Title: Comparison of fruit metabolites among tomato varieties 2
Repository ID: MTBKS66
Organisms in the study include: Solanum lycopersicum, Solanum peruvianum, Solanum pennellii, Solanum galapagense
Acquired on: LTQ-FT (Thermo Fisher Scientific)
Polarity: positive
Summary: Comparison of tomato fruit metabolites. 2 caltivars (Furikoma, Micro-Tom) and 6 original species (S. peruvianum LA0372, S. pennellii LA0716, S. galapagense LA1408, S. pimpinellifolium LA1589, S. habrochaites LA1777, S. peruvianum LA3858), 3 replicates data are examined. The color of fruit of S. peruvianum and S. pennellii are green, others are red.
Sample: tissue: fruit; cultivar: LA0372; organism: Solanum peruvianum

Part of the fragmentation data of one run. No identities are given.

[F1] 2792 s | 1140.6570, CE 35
1122.576;40  1121.558;29  1112.541;3  1082.588;100  1081.605;83  1054.692;3  1053.621;2  1011.507;4  1010.531;3

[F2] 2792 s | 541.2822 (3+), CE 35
736.508;100  680.005;5  582.754;2  525.614;5  509.684;10  497.788;4  491.304;14

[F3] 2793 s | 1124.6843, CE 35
1106.606;25  1105.772;5  1096.610;4  1067.670;3  1066.597;100  1065.704;27  1038.627;4  995.616;7

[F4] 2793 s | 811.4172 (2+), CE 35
1165.538;18  1164.510;10  793.701;12  788.294;18  737.473;34  736.768;100  722.800;13  681.037;17  680.226;54  666.242;12

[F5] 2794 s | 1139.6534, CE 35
1121.590;39  1111.615;2  1082.651;4  1081.601;100  1053.445;3  1010.612;5

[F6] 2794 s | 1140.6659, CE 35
1122.621;38  1121.755;18  1112.621;4  1083.495;2  1082.550;100  1081.580;42  1054.588;3  1011.624;4

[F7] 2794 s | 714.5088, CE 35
573.352;100

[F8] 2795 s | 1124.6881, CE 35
1106.649;23  1105.772;9  1096.647;4  1067.560;3  1066.586;100  1065.574;32  1038.648;4  995.551;7  994.538;3  864.456;2

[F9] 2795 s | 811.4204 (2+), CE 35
1222.535;12  1165.528;19  788.973;9  788.313;17  737.408;35  736.709;100  722.747;11  681.043;22  680.235;54  666.478;14

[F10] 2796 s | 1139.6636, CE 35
1122.613;2  1121.593;39  1111.577;3  1082.646;4  1081.525;100  1053.567;3  1010.497;4

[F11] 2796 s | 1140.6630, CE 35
1122.589;38  1121.748;9  1083.535;3  1082.589;100  1081.563;20  1054.724;3  1011.564;4

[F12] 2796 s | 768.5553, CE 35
627.443;100

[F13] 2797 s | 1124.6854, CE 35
1106.596;28  1105.590;12  1096.564;4  1067.565;3  1066.597;100  1065.600;57  1038.626;4  1037.626;2  995.565;8  994.535;4

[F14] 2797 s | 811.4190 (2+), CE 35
1222.548;10  1165.512;21  794.019;10  788.520;25  737.497;36  736.778;100  722.884;13  680.552;53  679.921;17  666.258;15

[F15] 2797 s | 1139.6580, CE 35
1121.585;40  1111.534;2  1082.541;2  1081.553;100  1053.542;3  1010.547;4

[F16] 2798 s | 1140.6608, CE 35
1122.544;40  1121.571;19  1112.707;3  1082.570;100  1081.565;55  1054.657;3  1011.573;4  1010.555;2

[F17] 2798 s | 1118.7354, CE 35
1025.199;100  1021.691;17  989.469;16  956.122;15  913.202;36  785.479;51  681.570;36  657.588;16  610.317;27  521.348;23

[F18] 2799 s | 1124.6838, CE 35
1106.607;24  1096.542;4  1067.597;4  1066.529;100  1038.574;3  995.561;5

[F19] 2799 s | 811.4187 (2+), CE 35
1222.544;9  1165.486;15  1164.656;9  793.682;12  788.490;25  737.407;26  736.791;100  722.986;16  680.384;66  666.250;13

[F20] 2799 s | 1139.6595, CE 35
1121.584;37  1111.566;3  1082.601;2  1081.498;100  1053.595;3  1010.589;4

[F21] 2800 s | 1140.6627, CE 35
1122.583;36  1121.644;18  1112.544;3  1082.546;100  1081.487;44  1054.606;2  1011.604;4  1010.418;2

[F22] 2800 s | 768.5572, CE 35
627.477;100

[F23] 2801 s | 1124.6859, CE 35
1106.609;25  1105.651;13  1096.624;4  1067.579;3  1066.585;100  1065.631;61  1038.641;4  1037.740;2  995.547;7  994.571;6

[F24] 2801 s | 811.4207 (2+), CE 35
1165.550;15  1164.615;12  793.592;10  788.408;26  737.484;35  736.728;100  722.789;12  680.999;17  680.250;48  666.222;14

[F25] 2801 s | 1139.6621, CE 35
1121.549;37  1111.484;3  1082.442;3  1081.526;100  1053.555;4  1010.493;4

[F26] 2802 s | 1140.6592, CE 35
1122.559;38  1121.577;35  1112.620;2  1111.713;2  1082.553;90  1081.518;100  1054.614;3  1011.509;4  1010.459;5

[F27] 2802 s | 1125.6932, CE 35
1107.625;28  1106.619;19  1097.586;4  1096.620;4  1067.586;100  1066.602;92  1039.609;4  1038.613;3  996.605;8  995.645;6

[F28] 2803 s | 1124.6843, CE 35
1106.615;24  1105.847;4  1096.719;3  1067.656;4  1066.636;100  1065.738;18  1038.605;3  995.580;8  864.417;2

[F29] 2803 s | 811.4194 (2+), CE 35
1165.490;20  1164.496;9  793.675;9  788.412;20  737.483;35  736.786;100  722.954;13  681.068;11  680.307;57  666.169;15

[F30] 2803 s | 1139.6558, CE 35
1121.598;39  1111.521;3  1082.577;3  1081.572;100  1053.525;4  1010.538;3

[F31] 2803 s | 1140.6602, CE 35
1122.588;42  1121.715;13  1112.601;4  1083.593;3  1082.564;100  1081.676;39  1054.560;3  1011.475;4

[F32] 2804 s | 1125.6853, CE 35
1107.603;24  1106.609;22  1097.665;4  1096.589;3  1067.595;92  1066.601;100  1039.613;3  1038.614;3  996.553;6  995.642;7

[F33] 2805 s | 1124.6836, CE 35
1106.677;24  1105.936;9  1096.666;4  1067.577;4  1066.648;100  1065.755;31  1038.705;4  995.711;6  994.728;3

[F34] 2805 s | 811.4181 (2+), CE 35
1222.529;8  1165.501;19  1164.494;11  794.076;9  788.598;20  737.497;22  736.811;100  723.035;17  680.363;60  666.136;13

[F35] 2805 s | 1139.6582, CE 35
1121.533;35  1111.620;3  1082.629;4  1081.539;100  1053.634;3  1010.486;4

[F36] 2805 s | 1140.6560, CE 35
1122.559;40  1121.599;30  1112.635;3  1082.573;100  1081.596;81  1054.674;4  1053.590;3  1011.508;3  1010.517;4

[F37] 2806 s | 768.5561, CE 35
627.440;100

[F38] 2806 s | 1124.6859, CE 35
1106.659;28  1106.043;3  1096.635;3  1067.669;5  1066.632;100  1065.933;19  1038.555;4  995.562;8  864.448;3

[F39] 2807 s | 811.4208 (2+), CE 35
1165.511;18  1164.464;9  1066.435;9  788.579;28  737.592;40  736.791;100  722.801;12  680.992;20  680.269;52  666.347;17

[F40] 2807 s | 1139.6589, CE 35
1121.597;39  1111.611;3  1082.635;4  1081.519;100  1053.572;4  1010.578;4

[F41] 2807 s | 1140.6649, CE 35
1122.597;44  1121.634;18  1112.624;3  1083.506;2  1082.562;100  1081.587;48  1054.653;3  1011.572;4

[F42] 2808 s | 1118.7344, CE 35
1091.928;100  1009.101;12  990.636;24  962.467;18  892.416;31  828.324;19  632.201;23  600.312;29  524.485;13  496.401;27

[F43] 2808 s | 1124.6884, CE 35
1106.640;23  1105.793;7  1096.645;3  1067.559;4  1066.579;100  1065.582;20  1038.662;4  995.548;7

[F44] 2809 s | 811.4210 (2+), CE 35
1165.552;17  1164.672;9  793.613;9  788.584;25  737.511;32  736.770;100  723.018;13  681.074;16  680.288;50  666.174;14

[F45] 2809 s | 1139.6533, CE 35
1121.571;42  1111.647;3  1082.476;3  1081.566;100  1053.647;3  1010.491;5

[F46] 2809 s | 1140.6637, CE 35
1122.597;43  1121.556;13  1112.541;2  1083.577;3  1082.534;100  1081.500;38  1054.557;3  1011.591;5

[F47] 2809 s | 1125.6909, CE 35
1107.568;27  1106.578;21  1097.601;4  1096.631;3  1067.617;96  1066.540;100  1039.663;4  1038.607;3  996.577;6  995.625;8

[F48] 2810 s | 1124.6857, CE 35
1106.625;27  1105.759;5  1096.622;4  1067.704;3  1066.573;100  1065.721;31  1038.590;4  995.538;7  864.520;2

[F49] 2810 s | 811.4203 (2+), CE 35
1222.573;10  1165.521;19  793.981;10  788.485;24  737.475;31  736.734;100  722.755;13  680.962;18  680.228;55  666.176;14

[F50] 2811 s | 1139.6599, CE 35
1121.621;38  1111.496;3  1082.549;3  1081.504;100  1053.610;3  1010.534;4

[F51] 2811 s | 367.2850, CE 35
349.336;100  335.061;3  331.228;7  315.881;11  276.122;2  264.765;2  257.304;3  242.252;2

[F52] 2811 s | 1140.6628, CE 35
1122.580;41  1121.601;36  1112.495;3  1111.559;3  1082.554;100  1081.622;100  1054.579;3  1053.529;3  1011.643;4  1010.507;4

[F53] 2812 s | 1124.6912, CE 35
1106.669;20  1105.900;9  1096.731;3  1067.600;4  1066.580;100  1065.582;28  1038.710;4  995.601;6  994.657;3  864.590;2

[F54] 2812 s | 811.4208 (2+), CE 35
1165.576;15  1164.561;6  1066.488;7  793.698;8  788.498;19  736.921;100  722.906;13  680.528;42  679.796;7  666.192;10

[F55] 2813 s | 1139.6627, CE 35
1121.609;39  1111.494;3  1082.537;4  1081.528;100  1053.562;3  1010.592;4

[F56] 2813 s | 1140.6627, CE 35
1122.577;40  1121.641;21  1112.569;2  1083.504;2  1082.564;100  1081.617;57  1054.603;3  1011.542;5  1010.506;3

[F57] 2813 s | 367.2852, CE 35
351.326;5  349.242;100  339.290;6  335.094;5  315.866;4  308.884;2  293.166;3  275.004;5  192.016;6  119.156;3

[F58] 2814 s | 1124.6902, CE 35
1106.517;30  1096.652;3  1067.571;4  1066.633;100  1065.868;22  1038.680;4  995.605;7  994.793;2  864.440;2

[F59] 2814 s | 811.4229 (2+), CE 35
1222.537;8  1165.505;17  1164.476;8  788.515;20  737.523;22  736.822;100  722.817;12  681.018;15  680.248;43  666.523;16

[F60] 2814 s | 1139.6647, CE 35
1121.585;38  1111.544;3  1082.535;3  1081.541;100  1053.754;2  1010.539;4

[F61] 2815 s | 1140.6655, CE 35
1122.617;37  1121.667;10  1112.631;3  1083.557;3  1082.596;100  1081.675;26  1054.552;3  1011.649;4

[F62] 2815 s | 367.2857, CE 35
350.085;6  349.261;100  336.650;7  331.288;5  321.101;3  309.123;3  279.314;3  277.231;5  249.011;3  235.809;3

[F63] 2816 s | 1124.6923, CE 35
1106.515;24  1096.595;3  1067.653;2  1066.472;100  1038.571;3  995.628;6

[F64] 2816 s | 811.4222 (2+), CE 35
1222.489;8  1165.546;19  788.393;18  737.465;29  736.772;100  728.259;8  722.816;13  680.963;16  680.243;51  666.233;11

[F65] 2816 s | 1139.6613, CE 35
1121.546;38  1111.484;3  1082.542;4  1081.568;100  1053.657;3  1010.594;4  914.467;2

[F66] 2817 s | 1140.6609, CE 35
1122.594;38  1121.639;34  1112.538;3  1111.543;3  1082.569;100  1081.589;92  1054.530;3  1053.588;2  1011.587;4  1010.526;4

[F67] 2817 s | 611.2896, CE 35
579.222;57  450.308;100  449.253;58  448.274;19  438.245;12  399.331;72  398.238;57  397.196;29  366.290;10  195.102;10

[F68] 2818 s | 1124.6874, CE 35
1106.648;25  1105.936;5  1096.639;4  1067.524;5  1066.608;100  1065.733;21  1038.669;3  995.578;7  994.690;3

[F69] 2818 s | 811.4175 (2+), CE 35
1222.458;8  1165.550;16  1164.628;10  793.705;8  788.361;14  736.910;100  722.971;12  680.551;38  679.886;14  666.213;9

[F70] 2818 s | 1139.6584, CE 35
1121.569;37  1111.649;3  1082.561;3  1081.594;100  1053.578;4  1010.494;4

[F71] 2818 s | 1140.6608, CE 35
1122.584;42  1121.586;34  1112.600;3  1111.525;2  1082.577;100  1081.604;96  1054.560;2  1053.587;2  1011.562;3  1010.509;4

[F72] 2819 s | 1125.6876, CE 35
1107.716;21  1107.091;10  1097.655;4  1068.698;3  1067.590;100  1066.562;26  1039.549;3  996.651;7  995.451;2

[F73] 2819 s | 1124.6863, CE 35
1106.636;25  1105.866;6  1096.607;3  1067.675;2  1066.637;100  1065.805;31  1038.645;4  995.531;7

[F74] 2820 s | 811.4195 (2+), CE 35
1222.558;7  1165.573;15  1164.519;5  793.587;9  788.526;20  736.939;100  723.117;13  680.989;13  680.238;36  666.293;12

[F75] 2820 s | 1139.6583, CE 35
1121.582;39  1111.574;3  1082.602;5  1081.544;100  1053.522;3  1010.442;5

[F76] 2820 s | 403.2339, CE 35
388.663;15  385.298;9  382.773;8  375.452;17  361.118;33  328.979;100  319.254;11  272.722;15  271.024;9  235.248;7

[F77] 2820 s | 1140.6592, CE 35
1122.644;39  1121.728;15  1112.715;3  1083.605;3  1082.547;100  1081.533;43  1054.572;2  1011.604;3  1010.619;2

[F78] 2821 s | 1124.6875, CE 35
1106.632;24  1106.001;4  1096.586;3  1067.515;3  1066.610;100  1065.759;14  1038.668;4  995.576;6  994.689;2  864.474;3

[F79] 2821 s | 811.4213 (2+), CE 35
1165.497;16  1164.539;10  793.900;8  788.513;19  737.000;100  736.324;11  722.822;14  680.486;45  679.843;8  666.144;8

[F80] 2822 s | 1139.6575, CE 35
1121.603;38  1111.592;3  1082.540;2  1081.603;100  1053.553;3  1010.596;4

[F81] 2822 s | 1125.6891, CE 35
1107.644;25  1106.597;9  1097.725;4  1068.586;2  1067.645;100  1066.578;48  1039.652;3  996.567;7  995.589;5

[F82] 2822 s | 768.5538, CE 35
750.571;3  627.423;100  553.704;3

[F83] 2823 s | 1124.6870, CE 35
1106.626;21  1105.783;9  1096.667;4  1067.540;3  1066.555;100  1065.568;31  1038.639;3  995.525;6  994.478;3  864.506;2

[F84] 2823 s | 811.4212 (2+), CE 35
1165.561;23  1066.449;10  793.748;11  788.496;27  737.480;32  736.765;100  722.781;16  681.075;15  680.233;48  666.180;14

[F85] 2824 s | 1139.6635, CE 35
1121.588;39  1111.653;2  1082.607;4  1081.500;100  1053.637;3  1010.641;4

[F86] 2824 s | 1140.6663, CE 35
1122.562;40  1121.566;20  1112.620;4  1083.649;3  1082.586;100  1081.599;61  1054.493;2  1011.554;2  1010.589;3

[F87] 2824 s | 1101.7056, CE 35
1084.640;36  1044.470;32  892.471;10  666.378;100  665.336;68  648.202;35  647.282;16  608.336;10  486.274;22  485.339;13

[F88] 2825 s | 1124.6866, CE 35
1106.646;25  1105.675;4  1096.688;3  1067.585;4  1066.596;100  1065.589;21  1038.651;4  995.633;6  994.836;3  864.593;2

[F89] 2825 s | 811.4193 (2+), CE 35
1222.508;8  1165.477;21  1164.459;9  788.486;21  737.477;34  736.786;100  722.782;10  680.985;15  680.260;56  666.419;17

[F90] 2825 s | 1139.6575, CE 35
1121.588;37  1111.537;2  1082.613;4  1081.544;100  1053.571;2  1010.568;4

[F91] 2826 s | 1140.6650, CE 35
1122.560;39  1121.589;19  1112.693;3  1082.554;100  1081.515;53  1054.632;3  1011.641;3  1010.618;2

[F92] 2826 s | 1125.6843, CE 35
1107.632;24  1106.616;11  1097.678;4  1067.624;100  1066.650;51  1065.893;9  1039.522;3  1038.661;2  996.739;4  995.833;4

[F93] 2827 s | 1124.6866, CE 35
1106.573;28  1096.668;3  1067.541;3  1066.591;100  1065.776;15  1038.645;3  995.619;7

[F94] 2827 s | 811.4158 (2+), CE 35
1165.540;18  1164.654;8  793.605;10  788.440;17  737.463;30  736.793;100  723.161;13  680.963;14  680.284;54  666.354;12

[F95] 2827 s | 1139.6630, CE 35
1121.573;37  1111.659;3  1082.561;2  1081.574;100  1053.635;3  1010.521;4

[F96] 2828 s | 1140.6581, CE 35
1122.612;39  1121.700;27  1112.614;3  1082.587;100  1081.618;63  1054.541;3  1011.611;4  1010.539;3

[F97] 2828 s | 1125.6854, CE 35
1107.612;28  1106.615;23  1097.589;4  1096.637;4  1067.605;97  1066.571;100  1039.601;3  1038.514;3  996.655;6  995.652;6

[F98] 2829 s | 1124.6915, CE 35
1106.648;24  1105.824;6  1096.691;4  1067.551;4  1066.594;100  1065.670;29  1038.719;4  995.598;7

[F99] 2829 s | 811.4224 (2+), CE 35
1222.526;9  1165.492;16  788.344;17  736.978;100  736.316;11  728.149;9  723.027;12  680.917;13  680.252;48  666.218;11

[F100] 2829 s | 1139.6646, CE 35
1121.569;38  1111.510;4  1082.625;4  1081.512;100  1053.596;3  1010.613;5
